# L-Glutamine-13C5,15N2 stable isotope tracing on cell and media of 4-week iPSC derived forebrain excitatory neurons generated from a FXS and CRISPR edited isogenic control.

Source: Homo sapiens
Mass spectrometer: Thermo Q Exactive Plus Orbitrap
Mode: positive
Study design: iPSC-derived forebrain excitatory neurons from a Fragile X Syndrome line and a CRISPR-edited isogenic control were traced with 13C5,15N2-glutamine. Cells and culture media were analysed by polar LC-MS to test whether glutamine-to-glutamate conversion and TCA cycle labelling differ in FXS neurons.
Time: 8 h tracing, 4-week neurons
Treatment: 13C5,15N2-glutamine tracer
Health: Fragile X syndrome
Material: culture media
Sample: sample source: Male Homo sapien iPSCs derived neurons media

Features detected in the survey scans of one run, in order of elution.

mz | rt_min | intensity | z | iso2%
145.097 | 5.56 | 3.8e5 | - | -
312.195 | 5.56 | 3.7e5 | - | -
326.174 | 5.56 | 2.5e5 | - | -
698.313 | 5.56 | 1.4e5 | - | -
976.387 | 5.58 | 5.6e5 | - | -
607.239 | 5.58 | 3.2e5 | - | -
105.045 | 5.58 | 2.2e5 | - | -
206.130 | 5.58 | 2.1e5 | - | -
163.075 | 5.58 | 2.1e5 | - | -
235.075 | 5.58 | 1.8e5 | - | -
89.072 | 5.58 | 1.6e5 | - | -
286.159 | 5.63 | 5.7e5 | - | -
297.159 | 5.63 | 5.3e5 | - | -
409.212 | 5.63 | 3.1e5 | - | -
251.185 | 5.63 | 1.7e5 | - | -
128.082 | 5.63 | 1.6e5 | - | -
135.028 | 5.63 | 1.6e5 | - | -
158.068 | 5.63 | 1.5e5 | - | -
134.106 | 5.63 | 1.4e5 | - | -
239.133 | 5.65 | 3.2e5 | - | -
202.108 | 5.65 | 1.8e5 | - | -
342.169 | 5.67 | 5.2e5 | - | -
753.256 | 5.67 | 3.5e5 | - | -
394.171 | 5.67 | 3.2e5 | - | -
81.920 | 5.67 | 2.5e5 | - | -
284.207 | 5.67 | 1.5e5 | - | -
531.124 | 5.67 | 1.5e5 | - | -
280.139 | 5.70 | 4.5e5 | - | -
109.064 | 5.70 | 3.6e5 | - | -
102.055 | 5.70 | 2.6e5 | - | -
155.069 | 5.70 | 1.4e5 | - | -
159.092 | 5.70 | 1.4e5 | - | -
167.082 | 5.70 | 1.0e5 | - | -
759.268 | 5.72 | 6.2e5 | 1 | -
144.982 | 5.72 | 4.7e5 | - | -
720.295 | 5.72 | 3.4e5 | 1 | -
710.275 | 5.72 | 3.1e5 | 1 | -
146.060 | 5.72 | 2.7e5 | - | -
248.149 | 5.72 | 2.4e5 | - | -
117.103 | 5.72 | 1.8e5 | - | -
